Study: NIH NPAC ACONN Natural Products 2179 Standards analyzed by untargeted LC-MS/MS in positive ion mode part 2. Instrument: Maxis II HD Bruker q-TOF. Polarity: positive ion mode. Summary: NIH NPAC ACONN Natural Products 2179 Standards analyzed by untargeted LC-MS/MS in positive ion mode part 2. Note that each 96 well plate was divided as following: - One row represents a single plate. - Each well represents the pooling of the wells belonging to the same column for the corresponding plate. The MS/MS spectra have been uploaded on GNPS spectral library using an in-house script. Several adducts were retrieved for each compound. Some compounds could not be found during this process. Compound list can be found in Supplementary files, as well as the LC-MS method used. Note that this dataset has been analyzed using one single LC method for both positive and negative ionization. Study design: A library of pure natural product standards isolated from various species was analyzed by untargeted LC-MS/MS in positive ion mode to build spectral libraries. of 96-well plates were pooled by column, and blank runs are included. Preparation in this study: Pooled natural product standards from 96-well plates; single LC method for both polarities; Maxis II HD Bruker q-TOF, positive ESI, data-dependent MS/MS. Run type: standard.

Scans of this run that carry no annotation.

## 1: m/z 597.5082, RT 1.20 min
vs 50-100%: [528.4996]
s 20-50%: [498.4951 519.4922 529.0016 537.5029]
m 5-20%: [95.0105 140.0708 152.9503 154.9835 170.9561 175.9883 247.9409 321.9284 370.9661 427.4945 438.0484 507.5027 529.4908 545.4873 545.9816 565.9621 566.9684]

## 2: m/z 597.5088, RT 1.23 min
vs 50-100%: [528.4944]
s 20-50%: [451.4879 519.4863 528.9971 565.9642]
m 5-20%: [136.9778 150.9634 154.9852 155.9881 170.9602 247.9294 293.9724 321.6684 321.9236 340.9747 395.4738 431.9460 483.5092 507.4977 519.9940 537.5085 566.9510]

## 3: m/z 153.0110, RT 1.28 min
vs 50-100%: [97.0076]
s 20-50%: [78.9974 101.0129 104.9951 110.0185 123.0092 141.0155]
m 5-20%: [79.0211 90.9478 106.9923 108.9889 113.0252 114.0058 118.0182 120.9900 123.9767 124.9871 126.9997 138.9986 140.9766 141.9869 142.9949]

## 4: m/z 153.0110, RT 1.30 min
vs 50-100%: [97.0082]
s 20-50%: [78.9934 101.0134 115.0195 118.0158 123.0086]
m 5-20%: [79.0202 104.9464 104.9986 107.9865 108.9907 109.0038 110.0196 125.9564 127.0251 132.0106 137.0219 139.0040 140.9778 141.0158 141.9896 143.9678]

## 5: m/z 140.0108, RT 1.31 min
vs 50-100%: [97.0073 99.0036 124.9636]
s 20-50%: [78.9611 78.9946 80.9913 88.9890 90.9806 91.0127 101.9967 110.0159 117.0166 122.9872 134.9792]
m 5-20%: [76.9575 99.0266 108.9933 118.9772 121.9933 123.8910 131.9912 137.0235]

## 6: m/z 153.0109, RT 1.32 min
vs 50-100%: [97.0077]
s 20-50%: [78.9976 109.0098 140.9822 141.0171 141.9893]
m 5-20%: [79.0215 88.9909 89.9406 101.0129 104.9939 110.0201 116.9113 118.0136 122.9662 123.0070 124.9862 126.9847 138.9993 143.0008]
w 0-5%: [89.9035 91.0513]

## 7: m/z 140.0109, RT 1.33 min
vs 50-100%: [97.0067]
s 20-50%: [78.9972 99.0069]
m 5-20%: [78.9686 80.9953 81.0565 91.0082 93.9768 101.9931 110.0083 115.0190 117.0137 122.9694 124.9656 125.9739 127.9534]
w 0-5%: [79.0213 90.9891 110.9823 113.0180 124.9853 128.9990]

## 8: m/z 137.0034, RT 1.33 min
vs 50-100%: [86.9923 95.0082 95.9983 104.0144]
s 20-50%: [77.9881 86.0031]
m 5-20%: [74.0140 78.9897 80.0110 87.9250 87.9989 97.0071 102.9541 108.1314 116.0079 125.0095]
w 0-5%: [76.9934 96.0265 96.0638 104.8556]

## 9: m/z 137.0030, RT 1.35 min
vs 50-100%: [86.9934 95.0090 95.9988]
s 20-50%: [86.0024 104.0152]
m 5-20%: [76.9955 77.9877 87.9943 108.0155 116.0067 120.9626 125.0177]

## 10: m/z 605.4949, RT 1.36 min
vs 50-100%: [152.9476 170.9579 545.4875]
s 20-50%: [155.9342 545.9917]
m 5-20%: [137.9242 150.9559 168.9612 172.9552 173.9439 188.9677 247.9313 342.9282 489.4727 536.4792 536.9880 544.4904 546.4911 565.9655 566.4780 566.9480 575.4884]

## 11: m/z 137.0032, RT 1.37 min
vs 50-100%: [86.9916 95.0093 95.9982]
s 20-50%: [86.0037 97.0053 104.0139]
m 5-20%: [76.9960 77.9886 78.9954 87.9926 116.0042]
w 0-5%: [76.9353 95.9246 124.9986]

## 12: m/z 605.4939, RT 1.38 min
vs 50-100%: [152.9489 170.9579 545.4902]
m 5-20%: [137.9256 153.9507 155.9335 173.9463 188.9663 247.9369 321.9276 489.4842 536.4822 545.9339 545.9866 546.4906 565.9653 566.4827 575.4945]
w 0-5%: [150.9505 172.9555 250.9158 576.4861]

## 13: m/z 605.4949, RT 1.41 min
vs 50-100%: [170.9579 545.4880]
s 20-50%: [152.9474 545.9934]
m 5-20%: [137.9250 150.9540 154.9447 155.9358 168.9599 173.9467 188.9654 247.9367 319.9332 321.9368 489.4866 536.4881 536.9886 544.4919 546.4833 566.4913 575.4897 575.9854]

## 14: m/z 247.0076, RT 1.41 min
vs 50-100%: [159.0081 186.9284 187.0028]
s 20-50%: [90.9033 125.0023 143.0126 143.9840 168.9176 168.9911 171.9046]
m 5-20%: [108.9149 125.9703 127.9898 140.9953 153.8950 157.0121 189.9178]
w 0-5%: [109.9721 126.9249 167.0004 172.9127]

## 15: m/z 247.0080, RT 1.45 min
vs 50-100%: [159.0076 187.0038]
s 20-50%: [143.0120 143.9832 153.8951 171.9044 186.9291]
m 5-20%: [90.9012 125.0020 125.9741 140.9958 144.0110 168.9170 168.9932 189.9126]
w 0-5%: [106.9932]

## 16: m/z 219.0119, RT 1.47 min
vs 50-100%: [143.9848 159.0084]
s 20-50%: [140.9942]
m 5-20%: [79.0189 91.0537 122.9880 141.9416 142.9757 158.9122 158.9510 161.9948 166.0119]
w 0-5%: [97.0018 100.9857 117.0097 123.9787 145.9759 150.0036 203.9890]

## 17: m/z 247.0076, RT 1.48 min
vs 50-100%: [143.9843 159.0071 186.9283 187.0029]
s 20-50%: [125.0011 140.9984 143.0114 168.9914 171.9065]
m 5-20%: [90.9023 108.9149 109.9795 110.8498 125.9753 126.9279 127.9909 153.8957 160.0106 161.9952 168.9165 171.9767 189.9159]

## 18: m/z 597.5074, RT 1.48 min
vs 50-100%: [528.4958]
s 20-50%: [519.4933 528.9943]
m 5-20%: [154.9887 170.9597 188.9750 234.9790 247.9297 321.9317 452.3278 507.4984 519.9954 537.5024 545.4935 545.9741 565.9692]
w 0-5%: [175.9889 411.9425 451.4841 459.1834 530.0091 536.9631]

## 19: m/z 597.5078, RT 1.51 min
vs 50-100%: [528.4964]
s 20-50%: [154.9865 519.4903 528.9973]
m 5-20%: [152.9448 170.9582 185.9524 246.9747 274.9805 319.9281 498.4873 507.4997 519.9985 529.5020 531.0860 537.5130 538.0084 543.9576 545.9878 546.9784 565.9604 566.9523]

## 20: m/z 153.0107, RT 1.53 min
vs 50-100%: [97.0082 110.0211]
s 20-50%: [78.9968 79.0197 101.0140 104.9960 141.0167 141.9881]
m 5-20%: [88.9909 90.9579 90.9780 101.0330 108.9844 118.0154 119.9087 122.9698 123.0081 127.9717 133.9525 139.0019 140.9770 150.9655]

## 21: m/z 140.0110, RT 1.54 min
vs 50-100%: [97.0094]
s 20-50%: [80.9904 99.0024 124.9684]
m 5-20%: [70.9876 76.9653 78.9977 88.9917 104.9238 107.9609 109.9754 110.0188 110.9883 116.9563 116.9971 117.0163 119.0130 122.9544 126.9994 127.9518]
w 0-5%: [125.9751]

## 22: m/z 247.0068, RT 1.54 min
vs 50-100%: [143.0122 159.0077 168.9918 171.9061 187.0021]
s 20-50%: [140.9955 143.9826 153.8946 168.9188 186.9264]
m 5-20%: [90.9028 108.9145 125.0000 125.9736 172.9037 189.9157 204.9405]
w 0-5%: [127.9872 157.0138]

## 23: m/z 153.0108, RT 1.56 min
vs 50-100%: [97.0079]
s 20-50%: [104.9935 108.9895 140.9795 141.0153 141.9882]
m 5-20%: [72.9278 78.9515 78.9816 78.9997 79.0195 88.9917 100.0051 105.9885 106.9718 109.0135 110.0181 113.8551 118.0174 123.0092 140.0134 150.9503]

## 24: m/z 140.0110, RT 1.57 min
vs 50-100%: [78.9945 97.0033]
s 20-50%: [90.9879 99.0046 101.9921 109.0129 110.9897 117.0069 120.9533 127.9537]
m 5-20%: [92.8979 95.9601 104.9543 106.9713 110.0106 118.9858 122.9688 124.9683 125.0270 125.9577]

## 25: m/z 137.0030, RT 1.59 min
vs 50-100%: [86.9923 95.0089 95.9992]
s 20-50%: [104.0156]
m 5-20%: [77.9868 79.0212 86.0025 87.9953 108.0096 116.0065 118.9952]
w 0-5%: [89.8672 97.0076 107.0007 109.9883 120.9653 125.0071]

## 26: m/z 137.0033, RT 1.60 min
vs 50-100%: [86.0020 86.9924 95.0091 95.9993 104.0149]
s 20-50%: [77.9865 116.0044]
m 5-20%: [76.9965 86.0618 86.9673 87.9243 87.9901 94.8971 97.0057 118.0009 125.0094 129.0038]
w 0-5%: [87.0408 88.9066]

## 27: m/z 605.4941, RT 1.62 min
vs 50-100%: [152.9475 170.9582 545.4899]
s 20-50%: [188.9708 575.4845]
m 5-20%: [95.0107 137.9225 154.9436 155.9359 168.9643 171.9592 173.9436 186.9801 247.9322 319.9350 321.9319 527.4771 544.4877 545.9958 546.5025 565.9682 566.9777]

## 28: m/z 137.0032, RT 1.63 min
vs 50-100%: [86.9928 95.0100 95.9995]
s 20-50%: [86.0025 104.0149]
m 5-20%: [77.0007 77.9870 87.9259 97.0064 107.0006 116.0065 125.0127]
w 0-5%: [87.9946 95.1286 100.9881]

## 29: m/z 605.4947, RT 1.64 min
vs 50-100%: [170.9583 545.4903]
s 20-50%: [137.9236 152.9473 575.4905]
m 5-20%: [155.9375 156.9669 168.9652 173.9467 188.9699 321.9303 489.4872 527.4923 536.4834 545.9944 546.4955 565.9551 566.4879 566.9784]
w 0-5%: [175.9897 247.9365 546.9919]

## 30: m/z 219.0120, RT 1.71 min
vs 50-100%: [159.0089]
s 20-50%: [143.9830]
m 5-20%: [97.0086 122.9876 125.9706 140.9957 145.9815]
w 0-5%: [90.9821 113.0340 194.0119]

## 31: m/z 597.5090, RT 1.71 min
vs 50-100%: [528.4962]
s 20-50%: [519.4967 528.9917]
m 5-20%: [136.9753 154.9805 170.9612 172.9970 247.9360 339.9223 341.9379 395.4880 442.4866 472.4879 520.0111 520.4877 528.5926 529.5080 537.5076 545.5173 545.9754 563.9733 565.9574]

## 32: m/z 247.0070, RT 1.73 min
vs 50-100%: [143.0129 159.0088 171.9060 187.0027]
s 20-50%: [90.9038 125.0004 143.9854 153.8933 168.9187 168.9925 186.9287]
m 5-20%: [109.9773 124.9671 140.9959 142.0028 145.9796 185.0083 189.9152 204.9407]
w 0-5%: [97.0030]

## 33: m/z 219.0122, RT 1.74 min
vs 50-100%: [159.0077]
s 20-50%: [143.9854]
m 5-20%: [97.0086 99.0065 125.9758 140.9966 143.9287 157.0100 158.9083 158.9533 159.0416 203.9936 219.0115]
w 0-5%: [145.9827 150.0021 174.9865]

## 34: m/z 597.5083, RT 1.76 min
vs 50-100%: [528.4959]
s 20-50%: [529.0018]
m 5-20%: [136.9759 154.9867 170.9566 245.9376 395.4826 442.4913 478.9058 498.4902 499.0202 507.5033 508.0193 519.4901 519.7319 519.9937 529.5040 537.5122 538.0002 538.5023 545.9600 565.9734]

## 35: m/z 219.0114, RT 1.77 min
vs 50-100%: [143.9845 159.0084]
s 20-50%: [140.9997]
m 5-20%: [97.0079 125.9705 158.9527 158.9858 201.0056]
w 0-5%: [116.0067 161.0644]

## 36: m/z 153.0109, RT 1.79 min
vs 50-100%: [97.0091]
s 20-50%: [78.9963 101.0143 123.0087 140.9807 141.0154]
m 5-20%: [79.0181 90.9509 90.9778 104.9579 104.9926 106.9762 108.9897 109.0134 110.0179 118.0179 122.9708 150.9647]
w 0-5%: [88.9689 89.9725 100.9430 109.9929]

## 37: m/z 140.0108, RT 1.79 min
vs 50-100%: [97.0077 99.0016]
s 20-50%: [88.9907 117.0151 124.9671]
m 5-20%: [78.9944 79.0208 80.9898 96.0088 105.0126 106.9549 108.9868 110.9827 110.9958 118.9998 120.9880 126.9815 129.9706]

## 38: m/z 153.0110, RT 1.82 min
vs 50-100%: [97.0075 141.0157]
s 20-50%: [78.9951 101.0139 109.0122 110.0204 139.0018 140.9790]
m 5-20%: [74.9319 78.9717 90.9771 104.9943 106.9777 108.9914 118.0170 122.9897 123.0109 123.9730 134.9905 137.9302 141.9877 142.9987]

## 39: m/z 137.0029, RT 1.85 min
vs 50-100%: [86.9922 95.0073 95.9989 104.0157]
s 20-50%: [116.0075]
m 5-20%: [70.9766 76.9956 77.9874 78.9921 79.0203 85.9995 88.0004 95.9785 97.0039 98.9867 105.0045 106.9991 108.0093 125.0125]
w 0-5%: [69.9816 95.9486]

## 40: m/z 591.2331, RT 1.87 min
vs 50-100%: [179.0715 197.0829]
s 20-50%: [109.0644 137.0607 151.0760 161.0628 215.0919]
m 5-20%: [81.0675 105.0713 133.0657 152.0802 180.0762 198.0859 330.0417]
w 0-5%: [123.0820 373.0451]

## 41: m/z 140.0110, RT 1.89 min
vs 50-100%: [97.0059]
s 20-50%: [78.9956 99.0044 124.9682]
m 5-20%: [80.9761 88.9916 90.9904 92.9927 104.9606 106.9517 106.9905 108.9876 109.9558 110.0085 116.9669 117.0175 118.9927 121.9918 123.9746 125.0022 125.9727 127.0024]

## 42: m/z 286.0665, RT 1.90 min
vs 50-100%: [98.9744 195.0037]
s 20-50%: [109.0662 116.9836 145.0173 176.9814 179.0727 259.0291]
m 5-20%: [79.0201 79.0524 88.9522 123.0779 129.0734 134.9967 142.9786 147.9973 151.0044 175.0278 189.0407 235.0291 269.0403 271.0464]

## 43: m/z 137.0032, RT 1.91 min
vs 50-100%: [86.9927 95.0083 95.9976 104.0144]
s 20-50%: [77.9872 86.0043 116.0075]
m 5-20%: [97.9944 100.9392 125.0084]
w 0-5%: [95.0654 108.0082 120.9686]

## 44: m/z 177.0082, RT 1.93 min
vs 50-100%: [95.0092]
s 20-50%: [86.0022 96.0065 104.0138 116.0052]
m 5-20%: [86.9922 87.9970 97.0037 108.9934 117.0043 118.0026 125.0115 126.0097 146.0060 147.0051]
w 0-5%: [105.0114]

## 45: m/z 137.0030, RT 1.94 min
vs 50-100%: [95.0092 95.9981]
s 20-50%: [86.0023 86.9916 104.0150]
m 5-20%: [77.9863 87.9284 97.0075 116.0064]
w 0-5%: [78.9963 99.0031]

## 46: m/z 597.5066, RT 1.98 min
vs 50-100%: [528.4951]
m 5-20%: [136.9731 154.9867 170.9603 172.9954 247.9318 339.9410 395.4788 442.4867 451.4930 472.4808 498.4953 507.5007 519.4872 520.0067 520.4937 528.9949 529.5005 537.5051 545.9603 565.9785 575.4970]

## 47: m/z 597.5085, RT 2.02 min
vs 50-100%: [528.4960]
s 20-50%: [519.4924 528.9960]
m 5-20%: [123.1172 154.9865 159.0650 170.9590 184.1705 216.1249 247.9362 321.9308 385.2697 442.4964 451.9872 453.9493 489.4763 507.4963 520.0997 528.7358 537.5010 545.4827 565.9675]

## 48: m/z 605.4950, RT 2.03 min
vs 50-100%: [170.9570 545.4891]
s 20-50%: [152.9468]
m 5-20%: [95.0118 137.9246 153.9424 155.9342 168.9616 171.9630 172.9547 173.9445 188.9672 285.0410 319.9323 489.5020 536.4870 545.9915 546.4960 565.9589 566.4921 575.4875 575.9831]

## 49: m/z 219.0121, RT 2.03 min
vs 50-100%: [159.0093]
s 20-50%: [143.9831]
m 5-20%: [97.0073 99.0011 125.9754 140.9966 158.9547 203.9881]
w 0-5%: [107.0477 206.9762]

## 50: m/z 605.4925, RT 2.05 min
vs 50-100%: [170.9592 545.4894]
s 20-50%: [152.9485 155.9369 545.9857]
m 5-20%: [137.9240 150.9504 168.9621 188.9685 247.9381 248.9073 319.9383 321.9308 453.9533 527.4792 536.4796 546.4802 565.9569 566.4871 575.4927 575.9897 576.4978]

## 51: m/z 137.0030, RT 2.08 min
vs 50-100%: [86.9927 95.0088 95.9989 104.0148]
s 20-50%: [77.9875 86.0028 96.9981 116.0065]
m 5-20%: [71.0050 76.9601 87.9295 87.9976 102.9515 108.0098 118.9442 120.9704 125.0134]
w 0-5%: [79.0146 94.9605 95.9575 107.9865 116.9948]

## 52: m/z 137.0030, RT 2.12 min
vs 50-100%: [86.9925 95.0085 95.9994]
s 20-50%: [86.0033 104.0139]
m 5-20%: [77.9870 97.0061 99.0053 116.0003 118.9474]
w 0-5%: [78.9919 97.9339 102.9538]

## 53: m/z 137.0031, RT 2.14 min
vs 50-100%: [86.9924 95.0089 95.9982 104.0146]
s 20-50%: [77.9877 86.0015 116.0050]
m 5-20%: [76.9974 87.9977 97.0048 102.9505 119.0796 125.0133]
w 0-5%: [78.0294 108.0111]

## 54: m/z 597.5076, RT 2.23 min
vs 50-100%: [528.4969]
s 20-50%: [519.4899]
m 5-20%: [136.9744 144.9884 154.9847 167.0683 172.9933 175.9370 247.9386 317.9283 319.9371 321.9260 330.9599 433.9398 451.4846 498.5039 498.9693 507.4971 522.6870 528.9966 537.4920 545.9732]

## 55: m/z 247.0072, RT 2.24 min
vs 50-100%: [143.0118 159.0079 186.9289 187.0026]
s 20-50%: [90.9024 143.9821 153.8937 168.9201 168.9921 171.9058 189.9170]
m 5-20%: [108.9151 109.9803 125.0023 125.9739 140.9939 188.9247 204.9400]
w 0-5%: [186.9654]

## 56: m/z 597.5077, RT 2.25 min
vs 50-100%: [528.4965]
s 20-50%: [519.4937 528.9991]
m 5-20%: [79.0224 170.9593 247.9314 248.9178 431.9460 433.9454 451.4956 451.9611 453.9443 519.9960 529.4996 537.5049 538.0051 545.9385]
w 0-5%: [153.0171 235.9812 370.1216 501.9070 519.9497]

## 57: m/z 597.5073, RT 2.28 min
vs 50-100%: [528.4940]
s 20-50%: [519.4938 528.9927 537.4981]
m 5-20%: [136.9745 170.9598 268.9150 321.9247 395.4857 442.4737 443.0048 451.4880 451.9178 498.4778 498.5030 498.9927 507.5011 519.9893 529.5137 538.0156 545.9623 565.9625]

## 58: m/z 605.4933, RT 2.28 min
vs 50-100%: [152.9479 170.9578 545.4834]
s 20-50%: [137.9238 575.4877]
m 5-20%: [155.9360 188.9721 245.9367 247.9405 433.9474 451.9777 453.9420 457.0928 489.4720 527.4680 545.9904 546.4915 557.0372 566.4862 566.9884 567.4780 576.4880]

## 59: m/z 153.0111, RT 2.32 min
vs 50-100%: [97.0080]
s 20-50%: [123.0109 140.9810 141.0198]
m 5-20%: [72.9351 73.9948 78.9939 101.0140 104.9936 108.9880 109.0135 109.0714 110.0192 114.0041 118.0169 122.9696 133.0146 141.9900 150.9677]
w 0-5%: [74.9299 105.9664 123.9780]

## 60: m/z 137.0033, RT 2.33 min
vs 50-100%: [95.0090 95.9988]
s 20-50%: [86.9926 104.0146]
m 5-20%: [76.9985 77.9856 78.0135 86.0036 97.0012 105.0033 116.0048 125.0094]
w 0-5%: [109.0076]
